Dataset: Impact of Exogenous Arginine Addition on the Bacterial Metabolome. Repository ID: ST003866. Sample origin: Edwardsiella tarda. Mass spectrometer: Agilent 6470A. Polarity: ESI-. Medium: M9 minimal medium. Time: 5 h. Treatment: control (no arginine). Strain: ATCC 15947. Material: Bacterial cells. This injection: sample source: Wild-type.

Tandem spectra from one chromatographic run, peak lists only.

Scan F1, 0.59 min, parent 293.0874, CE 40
[58.9577,8]
[87.9240,22]
[90.9325,5]
[99.9246,8]
[102.9474,100]
[103.9188,13]
[130.8875,19]
[146.8828,4]
[146.9373,68]
[146.9590,4]
[174.8778,29]
[175.8777,4]
[176.8577,4]
[187.0206,4]
[190.9272,31]
[193.8591,6]
[212.8783,5]
[218.8674,48]
[219.7595,8]
[236.8790,19]
[262.8568,12]
[273.1009,4]
[280.8683,12]

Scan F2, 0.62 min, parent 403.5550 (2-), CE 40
[78.9578,100]
[87.9243,3]
[96.9684,6]
[100.9524,5]
[101.9508,3]
[102.9474,15]
[134.0459,36]
[144.9424,5]
[145.9406,7]
[146.9373,13]
[152.9950,5]
[158.9241,10]
[174.9790,5]
[189.9307,3]
[190.9275,9]
[211.0007,5]
[218.2877,4]
[218.3137,17]
[267.2321,20]
[272.9570,3]
[315.0228,4]
[336.0297,7]
[339.0789,4]
[346.0559,2]
[382.5482,4]
[403.5561,14]
[408.0038,3]
[728.1551,5]

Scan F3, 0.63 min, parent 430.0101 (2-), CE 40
[62.3823,3]
[75.0230,3]
[75.0512,3]
[78.9578,100]
[99.9247,5]
[127.8324,3]
[134.0463,5]
[217.9710,37]
[230.8557,6]
[303.9228,3]
[392.6603,3]
[409.5109,5]
[781.0622,6]
[798.9253,4]

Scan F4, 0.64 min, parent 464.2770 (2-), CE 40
[68.4057,2]
[78.9576,10]
[81.8341,3]
[99.9249,3]
[140.0102,5]
[174.9550,5]
[196.0361,7]
[218.1922,11]
[218.2189,13]
[267.2329,100]
[268.2362,5]
[283.8014,11]
[369.8033,2]
[395.7807,4]
[403.4274,2]
[464.2779,47]
[631.6599,3]
[663.2791,2]

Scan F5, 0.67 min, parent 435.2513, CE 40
[63.9188,6]
[78.9580,19]
[79.9559,7]
[99.9245,77]
[115.9194,8]
[134.0450,7]
[134.8809,7]
[167.0105,7]
[199.8512,10]
[230.8692,10]
[267.2327,100]
[274.8603,18]
[311.9769,8]
[332.8316,7]
[435.2552,34]

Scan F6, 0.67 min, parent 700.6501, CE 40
[102.9471,98]
[146.9371,100]
[190.9294,38]
[304.8475,18]
[359.6660,18]
[364.8031,21]
[408.7977,21]

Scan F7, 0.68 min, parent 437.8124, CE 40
[78.9577,26]
[87.9243,12]
[99.9248,25]
[103.9192,10]
[121.0150,11]
[218.2379,100]
[269.2115,77]
[307.8565,15]
[418.6656,12]

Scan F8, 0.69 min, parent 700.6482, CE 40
[87.9240,18]
[102.9476,89]
[146.9374,56]
[190.9272,33]
[218.9207,100]
[218.9469,28]
[235.7302,15]
[280.7537,15]
[637.6898,16]

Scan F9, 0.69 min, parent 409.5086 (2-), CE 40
[78.9578,41]
[87.9243,13]
[102.9476,12]
[103.9190,13]
[130.8877,59]
[174.8775,100]
[175.8494,11]
[176.8572,13]
[206.8489,17]
[218.8677,62]
[220.4908,12]
[224.8606,50]
[236.8785,14]
[252.8191,20]
[262.8573,20]
[263.7752,14]
[264.8189,39]
[268.8499,44]
[280.8673,22]
[296.8459,13]
[308.8084,53]
[312.8397,24]
[320.8088,14]
[326.8197,13]
[340.8357,29]
[352.7981,97]
[364.7983,47]
[370.8083,34]

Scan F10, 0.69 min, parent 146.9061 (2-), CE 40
[58.9577,18]
[87.9240,52]
[90.9323,3]
[102.9475,100]
[103.9189,5]
[105.9347,4]
[123.9451,3]
[218.3389,7]
[218.3658,3]

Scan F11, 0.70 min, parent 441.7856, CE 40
[99.9246,62]
[169.0495,44]
[283.7990,100]
[288.0913,53]

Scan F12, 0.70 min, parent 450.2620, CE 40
[62.0121,14]
[78.9581,21]
[99.9246,32]
[103.9189,14]
[158.9762,18]
[253.2164,100]
[275.7368,14]
[450.2646,52]

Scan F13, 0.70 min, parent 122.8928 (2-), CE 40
[64.6324,4]
[87.9240,100]
[95.0126,56]
[105.9346,42]
[122.8930,37]
[125.3802,5]
[141.9114,6]
[170.3380,4]
[223.4097,4]
[224.8107,7]
[224.8329,7]

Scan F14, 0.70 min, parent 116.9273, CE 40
[59.0126,1]
[73.0282,1]
[99.9245,17]
[100.9247,1]
[116.9276,100]

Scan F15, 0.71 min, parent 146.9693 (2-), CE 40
[58.9576,16]
[87.9240,57]
[90.9320,3]
[102.9475,100]
[103.9190,5]
[105.9347,4]
[123.9454,4]

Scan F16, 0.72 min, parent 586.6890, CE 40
[51.9716,32]
[78.9577,47]
[220.1100,100]
[220.1366,82]
[226.2289,33]
[308.0656,35]
[319.6651,39]
[508.8493,30]

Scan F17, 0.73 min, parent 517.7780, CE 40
[99.9244,25]
[167.1308,27]
[219.9869,56]
[220.0127,100]
[277.7909,26]

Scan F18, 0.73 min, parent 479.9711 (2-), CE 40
[78.9579,35]
[92.0529,13]
[99.9246,52]
[102.9478,27]
[107.7296,11]
[122.7840,12]
[134.0461,26]
[146.9372,30]
[190.9280,29]
[218.6649,26]
[218.6908,100]
[343.2529,13]
[367.7319,26]
[396.1579,13]
[435.9663,21]

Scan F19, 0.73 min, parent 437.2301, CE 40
[61.9638,20]
[78.9577,23]
[99.9244,58]
[103.9187,22]
[107.9720,18]
[115.9192,44]
[144.9215,27]
[269.2108,100]
[437.2340,38]

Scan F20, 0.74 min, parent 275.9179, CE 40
[66.9253,13]
[87.9235,16]
[99.9242,44]
[100.9247,39]
[103.9187,31]
[115.9196,19]
[146.9596,26]
[174.9548,24]
[181.8967,100]
[184.8754,35]
[185.8839,13]
[207.9303,22]
[218.0955,61]
[218.1229,80]
[229.8749,69]

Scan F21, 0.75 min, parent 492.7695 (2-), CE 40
[78.9577,20]
[80.6464,16]
[83.7288,17]
[99.9245,16]
[146.8830,35]
[150.1213,18]
[190.8723,19]
[210.0578,18]
[220.4819,100]
[267.2340,86]
[295.2630,20]
[336.8045,37]
[424.2423,22]
[424.7842,38]
[529.1950,16]

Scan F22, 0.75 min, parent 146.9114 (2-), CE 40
[58.9577,18]
[87.9240,53]
[90.9323,4]
[102.9475,100]
[103.9187,5]
[105.9345,5]
[123.9450,4]
[223.2438,4]

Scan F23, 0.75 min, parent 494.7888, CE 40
[99.9245,35]
[102.9474,22]
[115.9193,23]
[219.0267,100]
[219.0530,37]
[278.0783,17]
[284.3295,20]
[328.3289,16]
[420.7918,20]

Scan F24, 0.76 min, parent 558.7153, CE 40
[69.0697,15]
[174.8766,19]
[176.8555,15]
[218.2379,100]
[218.2647,53]
[225.0110,15]
[364.7978,25]
[420.4778,17]
[442.4232,15]
[526.3840,15]

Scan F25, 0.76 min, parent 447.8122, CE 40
[99.9244,100]
[160.8774,29]
[199.8492,49]
[267.7824,32]
[329.7446,33]
[401.8080,95]

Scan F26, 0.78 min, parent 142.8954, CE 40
[75.0077,100]
[98.9056,92]
[119.0492,49]

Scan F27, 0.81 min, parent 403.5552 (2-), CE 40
[56.0515,8]
[78.9578,100]
[99.9243,32]
[100.8639,7]
[100.9520,10]
[101.9503,11]
[102.9473,22]
[134.0459,26]
[145.9403,12]
[146.9379,22]
[152.9931,8]
[158.9240,8]
[189.9306,12]
[190.9284,13]
[199.8499,17]
[215.8449,9]
[218.2499,85]
[257.8560,16]
[267.2327,62]
[299.6685,8]
[303.8683,8]
[403.5569,14]
[472.9713,9]
[555.8132,8]
[742.8469,9]

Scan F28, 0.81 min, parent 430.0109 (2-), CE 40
[64.2990,3]
[78.9578,100]
[79.7535,3]
[99.9246,6]
[140.2751,3]
[162.0336,3]
[214.8588,3]
[219.8840,17]
[594.3387,4]
[781.0656,7]

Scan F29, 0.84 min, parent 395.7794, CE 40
[103.9193,21]
[227.2009,100]
[258.0422,17]
[283.8016,71]
[352.1495,21]

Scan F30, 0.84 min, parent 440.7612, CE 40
[89.9472,12]
[96.9772,11]
[99.9242,15]
[115.9182,12]
[212.0983,12]
[219.0544,14]
[219.0770,100]
[247.9648,12]
[356.7729,14]
[388.3285,12]

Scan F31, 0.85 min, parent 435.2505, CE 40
[59.0759,7]
[78.9577,19]
[99.9244,51]
[116.9282,10]
[199.8497,11]
[245.7819,8]
[267.2325,100]
[274.8591,9]
[296.9247,8]
[403.6609,9]
[425.4073,10]
[435.2513,32]

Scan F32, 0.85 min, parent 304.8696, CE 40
[74.9526,37]
[81.8919,16]
[85.9290,17]
[87.9242,49]
[99.9243,15]
[101.9234,43]
[102.9473,39]
[103.9187,71]
[118.9425,86]
[130.9427,18]
[130.9824,84]
[146.9375,28]
[146.9601,27]
[158.9776,100]
[159.8743,18]
[159.8923,18]
[162.9323,70]
[173.8534,16]
[174.9559,31]
[187.8696,26]
[191.8651,32]
[215.8648,29]
[220.2029,18]
[224.8394,19]
[247.8081,19]
[248.9188,24]
[260.8196,17]
[260.8795,45]

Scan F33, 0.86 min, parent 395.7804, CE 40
[99.9243,20]
[103.8793,14]
[220.8823,68]
[227.2013,100]
[267.0311,16]
[283.8012,47]
[300.2537,15]
[338.4034,16]

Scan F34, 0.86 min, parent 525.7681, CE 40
[218.0421,50]
[218.0811,100]
[218.1230,48]
[224.8314,44]
[307.8572,42]
[396.4363,34]

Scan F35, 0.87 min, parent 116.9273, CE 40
[99.9245,17]
[100.9247,2]
[116.9276,100]

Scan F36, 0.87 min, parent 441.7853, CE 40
[88.1220,59]
[99.9245,100]
[127.9810,55]
[161.1909,52]
[283.8007,84]
[317.0236,66]
[405.7699,62]

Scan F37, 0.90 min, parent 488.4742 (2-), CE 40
[78.9578,60]
[99.9246,58]
[102.9475,100]
[134.0459,82]
[136.9083,55]
[146.9379,89]
[154.8427,41]
[176.3766,39]
[189.5014,36]
[190.9260,73]
[209.3053,32]
[221.6520,82]
[254.5781,33]
[316.9513,39]
[352.8523,59]
[435.4613,67]
[736.7645,38]

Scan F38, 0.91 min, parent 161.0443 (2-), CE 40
[59.0128,18]
[59.3335,12]
[61.5819,12]
[61.9870,66]
[71.0128,15]
[72.2638,12]
[73.0278,14]
[75.0077,15]
[85.0284,29]
[99.9245,18]
[104.9847,14]
[132.9799,89]
[139.2437,13]
[143.8643,26]
[143.8884,17]
[161.0450,29]
[219.0742,100]
[230.8157,13]
[252.8895,15]

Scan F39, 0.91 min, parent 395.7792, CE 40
[55.0726,22]
[99.9244,33]
[211.9976,26]
[212.9366,30]
[227.2006,100]
[279.7683,41]
[283.7995,92]

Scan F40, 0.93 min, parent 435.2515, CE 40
[78.9581,15]
[99.9244,40]
[116.9273,8]
[151.8792,9]
[162.0508,11]
[167.0106,11]
[168.1441,8]
[188.8569,11]
[218.1116,11]
[218.2791,100]
[267.2325,92]
[274.8603,10]
[435.2517,19]

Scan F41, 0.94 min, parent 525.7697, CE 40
[52.0064,9]
[57.9012,9]
[77.1042,9]
[83.0883,9]
[102.9477,10]
[218.1234,100]
[307.8544,22]

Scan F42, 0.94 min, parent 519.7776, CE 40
[99.9247,33]
[102.9473,34]
[144.8403,26]
[218.0624,28]
[218.1093,100]
[218.1446,29]
[224.8311,47]
[403.6681,30]

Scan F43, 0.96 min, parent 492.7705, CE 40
[78.9579,38]
[79.0154,43]
[99.9245,34]
[103.9187,38]
[129.1189,31]
[146.8824,31]
[152.9945,46]
[174.8781,35]
[190.8735,34]
[218.2303,43]
[218.2740,100]
[224.8317,71]
[267.2333,89]
[336.8027,42]
[339.6783,43]
[447.1168,34]

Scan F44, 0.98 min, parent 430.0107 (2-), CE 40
[73.1656,4]
[73.3520,4]
[77.2119,4]
[78.9578,100]
[97.4793,4]
[99.9249,6]
[106.9236,5]
[111.9783,4]
[220.2814,19]
[241.9568,4]
[781.0641,5]

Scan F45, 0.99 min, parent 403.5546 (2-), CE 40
[78.9577,100]
[97.8260,19]
[99.9243,55]
[102.9471,26]
[131.6766,17]
[134.0461,34]
[134.6960,16]
[199.8502,28]
[218.5566,57]
[218.5833,95]
[267.2323,99]
[283.8727,18]
[297.8017,25]
[412.2149,17]
[428.2766,17]
[686.6240,21]
[690.5623,22]

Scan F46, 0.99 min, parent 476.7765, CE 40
[136.9085,20]
[145.1006,22]
[180.8984,22]
[221.0883,100]
[364.7991,35]

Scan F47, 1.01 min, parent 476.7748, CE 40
[112.1306,44]
[175.1613,40]
[236.8770,61]
[322.2988,44]
[364.8000,100]

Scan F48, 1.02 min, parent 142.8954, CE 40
[65.6860,40]
[70.2849,37]
[75.0071,100]
[81.6923,37]
[98.9053,72]
[100.9652,33]

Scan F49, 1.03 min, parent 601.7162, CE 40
[79.3220,16]
[79.5195,15]
[118.2663,14]
[168.6776,17]
[181.5528,15]
[219.0910,100]
[307.8545,28]
[415.3164,20]

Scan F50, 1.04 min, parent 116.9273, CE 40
[99.9246,18]
[100.9248,1]
[116.9277,100]

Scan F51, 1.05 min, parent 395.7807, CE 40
[99.9249,21]
[220.2258,100]
[227.2015,82]
[242.0653,15]
[279.7689,23]
[283.8018,56]
[371.8811,17]
